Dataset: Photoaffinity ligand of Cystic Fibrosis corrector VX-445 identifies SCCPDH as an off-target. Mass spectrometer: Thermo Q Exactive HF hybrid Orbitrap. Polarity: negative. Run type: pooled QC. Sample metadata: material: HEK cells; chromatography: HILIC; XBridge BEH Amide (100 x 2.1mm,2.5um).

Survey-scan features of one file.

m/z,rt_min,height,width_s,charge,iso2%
555.266,1.37,2.7e4,5,-,-
185.081,1.38,9.5e4,10,-,-
108.045,1.38,4.6e4,3,-,-
557.921,1.38,3.9e4,5,-,-
271.001,1.38,3.4e4,22,-,-
335.014,1.38,3.3e4,26,-,-
539.271,1.38,3.2e4,8,-,-
254.990,1.38,3.1e4,14,-,-
397.030,1.38,2.7e4,11,-,-
239.129,1.39,5.5e4,4,-,-
331.140,1.39,5.0e4,6,-,-
329.161,1.39,4.6e4,11,-,-
223.019,1.39,3.1e4,9,-,-
343.002,1.39,2.9e4,11,-,-
255.124,1.39,2.9e4,10,-,-
327.163,1.39,2.7e4,2,-,-
135.970,1.40,6.4e4,5,-,-
243.124,1.40,5.3e4,16,-,-
269.140,1.40,3.5e4,9,-,-
195.139,1.40,2.8e4,4,-,-
236.096,1.41,1.2e5,4,-,-
348.991,1.41,6.9e4,4,-,-
159.102,1.41,5.8e4,7,-,-
125.096,1.41,3.1e4,5,-,-
152.996,1.41,4.4e4,67,-,-
436.971,1.42,3.9e4,7,-,-
172.982,1.42,3.0e4,2,-,-
287.114,1.43,4.8e4,5,-,-
160.062,1.43,3.0e4,2,-,-
740.549,1.43,2.0e5,4,1,13
178.880,1.43,1.6e5,3,-,-
170.986,1.43,7.9e4,18,-,-
180.878,1.43,6.6e4,3,-,-
430.993,1.43,4.0e4,5,-,-
223.000,1.43,3.9e4,21,-,-
365.023,1.43,3.9e4,21,-,-
297.171,1.43,3.8e4,3,-,-
144.991,1.44,6.9e4,16,-,-
200.129,1.44,5.6e4,4,-,-
278.995,1.44,5.1e4,3,-,-
483.903,1.44,4.9e4,2,-,-
385.011,1.44,3.9e4,24,-,-
249.153,1.44,3.4e4,3,-,-
213.964,1.44,2.9e4,2,-,-
226.006,1.45,1.8e5,3,1,-
289.024,1.45,1.7e5,3,-,-
227.004,1.45,1.4e5,3,-,-
271.013,1.45,9.5e4,3,-,-
259.119,1.45,9.4e4,13,-,-
255.088,1.45,7.1e4,6,-,-
261.134,1.45,6.4e4,4,-,-
747.520,1.45,4.4e4,4,-,-
127.076,1.45,3.9e4,10,-,-
482.175,1.45,3.2e4,3,-,-
155.873,1.45,1.7e5,5,-,-
301.005,1.45,1.6e5,3,1,-
243.018,1.45,1.0e5,3,-,-
157.871,1.45,8.5e4,5,-,-
171.066,1.45,7.1e4,9,-,-
802.563,1.45,6.7e4,6,1,-
229.108,1.45,4.3e4,9,-,-
748.521,1.45,4.0e4,4,-,-
405.000,1.45,2.9e4,15,-,-
203.092,1.45,2.7e4,5,-,-
503.016,1.45,2.7e4,22,-,-
776.547,1.46,1.3e5,5,1,-
594.342,1.46,1.1e5,4,1,-
797.606,1.46,8.5e4,5,-,-
499.003,1.46,5.0e4,3,-,-
301.121,1.46,4.5e4,4,-,-
554.290,1.46,4.3e4,4,-,-
530.289,1.46,4.1e4,4,-,-
441.019,1.46,3.9e4,7,-,-
461.025,1.46,3.2e4,20,-,-
720.448,1.46,2.8e4,4,-,-
493.031,1.46,2.8e4,19,-,-
360.973,1.46,2.7e4,7,-,-
540.331,1.47,1.8e5,4,1,-
302.984,1.47,1.4e5,7,1,-
213.025,1.47,1.3e5,4,-,-
566.347,1.47,1.2e5,4,1,-
391.289,1.47,1.2e5,4,1,-
186.113,1.47,1.1e5,4,-,-
483.152,1.47,1.1e5,3,1,-
528.273,1.47,1.0e5,4,-,-
199.170,1.47,8.6e4,4,-,-
93.034,1.47,8.0e4,9,-,-
552.274,1.47,8.0e4,4,-,-
241.072,1.47,7.9e4,4,2,-
509.288,1.47,7.6e4,4,-,-
167.019,1.47,7.6e4,4,-,-
463.022,1.47,7.4e4,6,-,-
478.294,1.47,7.4e4,4,-,-
371.060,1.47,6.9e4,4,-,-
478.258,1.47,6.7e4,4,-,-
538.316,1.47,6.4e4,4,-,-
481.013,1.47,5.8e4,6,-,-
568.363,1.47,5.5e4,3,-,-
495.028,1.47,5.1e4,3,-,-
409.236,1.47,4.8e4,3,-,-
511.183,1.47,4.6e4,3,-,-
409.273,1.47,4.6e4,4,-,-
285.126,1.47,4.2e4,4,-,-
566.310,1.47,4.1e4,4,-,-
747.567,1.47,3.9e4,4,-,-
568.327,1.47,3.8e4,3,-,-
249.077,1.47,3.8e4,4,-,-
395.257,1.47,3.8e4,4,-,-
173.046,1.47,3.7e4,4,-,-
714.509,1.47,3.5e4,4,-,-
526.258,1.47,3.4e4,3,-,-
443.015,1.47,3.4e4,22,-,-
480.310,1.47,3.3e4,3,-,-
573.020,1.47,2.9e4,3,-,-
132.867,1.48,1.9e5,13,-,-
137.024,1.48,1.8e5,11,-,-
207.012,1.48,1.7e5,4,-,-
224.803,1.48,1.5e5,4,-,-
434.989,1.48,1.3e5,4,1,21
226.801,1.48,1.0e5,4,-,-
572.384,1.48,9.3e4,4,-,-
449.006,1.48,8.3e4,5,-,-
417.000,1.48,7.7e4,5,-,-
349.012,1.48,7.1e4,17,-,-
384.994,1.48,6.7e4,5,-,-
445.031,1.48,6.1e4,5,-,-
413.025,1.48,5.6e4,6,-,-
226.978,1.48,5.4e4,2,-,-
316.739,1.48,5.4e4,2,-,-
185.027,1.48,5.0e4,4,-,-
513.019,1.48,4.9e4,8,-,-
362.952,1.48,4.8e4,4,-,-
427.004,1.48,4.8e4,5,-,-
694.432,1.48,4.8e4,4,-,-
429.017,1.48,4.3e4,19,-,-
397.012,1.48,4.2e4,22,-,-
466.997,1.48,4.1e4,6,-,-
491.017,1.48,3.9e4,7,-,-
123.901,1.48,3.9e4,4,-,-
382.997,1.48,3.8e4,18,-,-
750.530,1.48,3.8e4,5,-,-
287.084,1.48,3.8e4,4,-,-
452.278,1.48,3.7e4,2,-,-
477.037,1.48,3.6e4,6,-,-
396.994,1.48,3.5e4,5,-,-
477.001,1.48,3.5e4,20,-,-
415.003,1.48,3.5e4,24,-,-
444.995,1.48,3.4e4,5,-,-
363.028,1.48,3.3e4,21,-,-
531.009,1.48,3.3e4,22,-,-
346.996,1.48,3.3e4,23,-,-
439.003,1.48,3.1e4,22,-,-
527.035,1.48,3.1e4,6,-,-
223.798,1.48,2.9e4,3,-,-
504.274,1.48,2.9e4,4,-,-
380.982,1.48,2.8e4,2,-,-
523.023,1.48,2.7e4,9,-,-
126.904,1.49,1.1e5,8,-,-
399.009,1.49,1.0e5,5,-,-
367.003,1.49,9.6e4,5,-,-
381.019,1.49,8.6e4,6,-,-
431.016,1.49,7.8e4,5,-,-
334.997,1.49,6.7e4,6,-,-
115.076,1.49,6.4e4,5,-,-
171.011,1.49,6.2e4,3,-,-
394.998,1.49,5.5e4,4,-,-
459.010,1.49,4.8e4,14,-,-
226.987,1.49,4.2e4,5,-,-
409.013,1.49,4.1e4,5,-,-
199.006,1.49,3.9e4,5,-,-
273.098,1.49,3.4e4,5,-,-
362.992,1.49,3.3e4,5,-,-
412.989,1.49,3.1e4,4,-,-
350.990,1.49,3.1e4,23,-,-
127.000,1.49,3.0e4,14,-,-
522.284,1.49,2.7e4,4,-,-
599.321,1.50,1.8e5,4,1,-
524.300,1.50,8.7e4,4,-,-
597.306,1.50,6.6e4,3,1,-
365.006,1.50,3.7e4,62,-,-
393.018,1.50,3.3e4,22,-,-
473.026,1.50,2.9e4,12,-,-
307.112,1.51,8.6e4,4,-,-
201.076,1.51,8.0e4,18,-,-
115.039,1.51,6.4e4,7,-,-
145.086,1.53,3.6e4,14,-,-
121.029,1.55,5.0e4,13,-,-
240.911,1.56,2.8e4,8,-,-
160.841,1.56,8.4e4,5,-,-
162.838,1.57,8.0e4,6,-,-
165.019,1.57,1.3e5,12,-,-
143.071,1.57,9.2e4,8,-,-
101.060,1.58,3.0e4,6,-,-
106.041,1.60,8.1e4,1,-,-
157.050,1.60,4.5e4,7,-,-
106.041,1.65,1.1e5,1,-,-
144.923,1.65,3.0e4,23,-,-
117.055,1.67,2.1e5,4,-,-
101.024,1.67,1.7e5,4,-,-
241.989,1.67,3.3e4,4,-,-
287.013,1.67,2.8e4,18,-,-
323.014,1.68,7.2e4,55,-,-
700.530,1.68,3.4e4,8,-,-
245.103,1.69,1.7e5,6,1,-
830.594,1.69,8.1e4,11,-,-
164.035,1.69,7.5e4,5,-,-
537.019,1.69,2.9e4,19,-,-
742.541,1.70,6.6e4,8,1,-
255.026,1.70,2.7e4,17,-,-
804.578,1.71,2.0e5,12,1,15
797.606,1.71,7.5e4,9,1,-
165.055,1.71,3.6e4,6,-,-
353.004,1.71,3.5e4,64,-,-
304.987,1.71,2.9e4,43,-,-
449.024,1.71,2.8e4,43,-,-
716.525,1.72,7.2e4,7,1,-
209.004,1.72,5.5e4,25,-,-
744.556,1.72,4.2e4,6,-,-
172.097,1.72,4.1e4,5,-,-
831.597,1.72,4.1e4,12,1,-
71.014,1.72,3.2e4,9,-,-
106.041,1.72,1.7e5,1,-,-
73.029,1.72,8.5e4,4,-,-
259.001,1.72,8.4e4,66,-,-
455.014,1.72,5.1e4,60,-,-
487.021,1.72,4.9e4,54,-,-
465.018,1.72,4.4e4,54,-,-
185.962,1.72,3.1e4,4,-,-
134.046,1.73,1.0e5,26,-,-
519.028,1.73,3.0e4,37,-,-
493.012,1.73,2.7e4,35,-,-
176.997,1.74,4.9e4,28,-,-
415.021,1.74,4.6e4,33,-,-
203.092,1.74,3.9e4,7,-,-
219.087,1.74,3.7e4,7,-,-
173.045,1.74,3.6e4,6,-,-
419.032,1.74,3.5e4,30,-,-
186.998,1.74,3.3e4,22,-,-
95.025,1.74,2.9e4,15,-,-
187.061,1.75,1.4e5,7,-,-
341.004,1.75,8.1e4,64,-,-
247.103,1.75,8.0e4,5,-,-
87.045,1.75,5.4e4,5,-,-
243.078,1.75,5.2e4,8,-,-
231.081,1.75,4.9e4,5,-,-
125.060,1.75,3.8e4,5,-,-
391.290,1.75,2.9e4,4,-,-
265.011,1.75,2.9e4,33,-,-
83.025,1.75,2.0e5,5,-,-
129.019,1.75,8.8e4,9,-,-
231.087,1.75,4.4e4,5,-,-
229.071,1.75,4.0e4,7,-,-
251.131,1.75,3.0e4,3,-,-
477.018,1.75,2.9e4,14,-,-
379.021,1.75,2.7e4,42,-,-
553.213,1.76,9.4e4,4,1,-
503.195,1.76,9.0e4,5,-,-
199.007,1.76,5.3e4,4,-,-
337.029,1.76,4.3e4,19,-,-
99.045,1.76,4.1e4,5,-,-
243.087,1.76,3.9e4,4,-,-
283.067,1.76,3.9e4,6,-,-
790.598,1.76,3.8e4,12,-,-
182.987,1.76,3.1e4,37,-,-
240.990,1.76,3.1e4,53,-,-
461.007,1.76,3.1e4,14,-,-
197.093,1.76,2.9e4,5,-,-
545.025,1.76,2.7e4,10,-,-
171.011,1.78,1.1e5,4,-,-
146.057,1.78,9.1e4,6,-,-
506.289,1.78,8.6e4,4,1,-
313.081,1.78,8.1e4,8,-,-
302.985,1.78,6.4e4,5,-,-
317.006,1.78,5.8e4,36,-,-
267.010,1.78,5.7e4,7,-,-
285.000,1.78,5.7e4,13,-,-
299.016,1.78,4.9e4,7,-,-
782.639,1.78,3.7e4,5,1,-
391.023,1.78,3.5e4,10,-,-
471.009,1.78,2.9e4,39,-,-
132.990,1.78,2.9e4,15,-,-
201.103,1.78,2.8e4,4,-,-
281.070,1.78,1.3e5,6,-,-
92.996,1.78,1.1e5,30,-,-
345.018,1.78,1.1e5,5,-,-
187.941,1.78,9.8e4,10,-,-
82.954,1.78,9.5e4,5,-,-
202.087,1.78,8.8e4,4,-,-
432.027,1.78,5.0e4,5,-,-
246.044,1.78,4.9e4,4,-,-
331.022,1.78,4.8e4,9,-,-
308.089,1.78,4.3e4,5,-,-
473.005,1.78,4.2e4,23,-,-
84.951,1.78,3.6e4,5,-,-
526.166,1.78,3.5e4,4,-,-
413.006,1.78,3.4e4,61,-,-
791.215,1.78,3.4e4,3,1,76
269.005,1.78,3.3e4,9,-,-
211.105,1.78,3.2e4,4,-,-
547.022,1.78,3.1e4,26,-,-
528.273,1.78,2.8e4,3,-,-
535.022,1.78,2.7e4,15,-,-
117.928,1.78,2.7e4,23,-,-
513.176,1.79,1.2e5,5,1,-
115.003,1.79,9.1e4,8,-,-
747.568,1.79,8.1e4,5,1,-
180.033,1.79,4.6e4,4,-,-
232.931,1.79,4.4e4,8,-,-
273.098,1.79,3.6e4,7,-,-
759.277,1.79,3.5e4,3,-,-
153.981,1.79,3.4e4,5,-,-
96.960,1.79,3.4e4,6,-,-
343.070,1.79,3.3e4,5,-,-
235.003,1.79,3.2e4,6,-,-
246.091,1.79,3.2e4,4,-,-
433.030,1.79,3.1e4,10,-,-
504.199,1.79,3.0e4,4,-,-
314.990,1.79,2.8e4,19,-,-
438.167,1.80,9.7e4,3,1,-
226.987,1.80,4.7e4,7,-,-
267.075,1.80,4.4e4,6,-,-
375.156,1.80,4.2e4,5,-,-
124.991,1.80,3.9e4,5,-,-
395.015,1.80,3.5e4,28,-,-
437.006,1.80,3.0e4,38,-,-
481.031,1.80,2.7e4,16,-,-
321.018,1.81,4.1e4,38,-,-
463.003,1.81,3.6e4,15,-,-
411.009,1.81,3.6e4,36,-,-
429.000,1.81,2.9e4,31,-,-
130.992,1.82,6.6e4,54,-,-
421.012,1.82,3.9e4,60,-,-
252.994,1.82,3.0e4,6,-,-
359.015,1.82,2.9e4,27,-,-
245.003,1.82,2.9e4,46,-,-
132.867,1.82,1.9e5,8,-,-
74.025,1.84,2.9e4,4,-,-
342.088,1.85,4.1e4,11,-,-
170.045,1.85,3.9e4,3,-,-
204.981,1.85,3.3e4,14,-,-
144.066,1.86,5.9e4,4,-,-
168.999,1.87,7.7e4,14,-,-
215.005,1.87,5.9e4,14,-,-
160.841,1.87,5.5e4,3,-,-
162.838,1.87,5.2e4,4,-,-
189.076,1.87,3.7e4,4,-,-
110.975,1.87,1.9e5,3,-,-
130.058,1.87,9.5e4,15,-,-
189.858,1.88,9.5e4,3,-,-
187.860,1.89,1.3e5,3,-,-
106.041,1.89,1.3e5,1,-,-
141.867,1.89,5.2e4,2,-,-
143.864,1.89,2.9e4,2,-,-
197.807,1.89,7.3e4,3,-,-
195.810,1.89,5.9e4,3,-,-
173.045,1.89,4.5e4,6,-,-
199.805,1.89,3.4e4,3,-,-
99.009,1.91,8.8e4,2,-,-
438.026,1.91,3.5e4,6,-,-
201.996,1.92,7.2e4,5,-,-
296.930,1.92,2.8e4,8,-,-
99.009,1.93,1.7e5,3,-,-
158.081,1.93,1.3e5,5,-,-
233.934,1.93,8.8e4,6,-,-
216.944,1.93,6.1e4,7,-,-
425.025,1.93,3.1e4,4,-,-
299.088,1.93,2.8e4,7,-,-
171.066,1.95,1.5e5,5,-,-
178.050,1.95,7.6e4,7,-,-
127.076,1.95,4.9e4,5,-,-
236.093,1.96,1.0e5,8,1,-
298.930,1.96,6.2e4,7,-,-
243.913,1.96,4.0e4,4,-,-
161.884,1.96,3.6e4,11,-,-
248.080,1.96,3.5e4,22,-,-
295.922,1.96,2.9e4,7,-,-
132.867,1.97,1.7e5,8,-,-
106.040,1.97,1.3e5,2,-,-
161.913,1.97,9.2e4,9,-,-
165.019,1.97,8.5e4,4,-,-
134.894,1.97,4.0e4,8,-,-
186.905,1.97,3.8e4,10,-,-
241.884,1.97,3.4e4,10,-,-
475.022,1.97,3.0e4,29,-,-
244.897,1.98,1.7e5,10,-,-
89.024,1.98,1.5e5,119,-,-
159.886,1.98,6.4e4,9,-,-
209.949,1.98,3.3e4,10,-,-
821.568,1.98,2.8e4,10,-,-
248.922,1.99,1.1e5,13,-,-
197.906,1.99,4.5e4,9,-,-
276.867,1.99,2.7e4,8,-,-
93.046,2.00,1.6e5,5,-,-
497.168,2.00,6.1e4,22,1,-
336.879,2.00,3.3e4,8,-,-
249.849,2.00,2.9e4,10,-,-
590.381,2.01,6.5e4,8,-,-
193.910,2.01,4.7e4,10,-,-
213.916,2.02,6.6e4,10,-,-
149.912,2.02,5.9e4,10,-,-
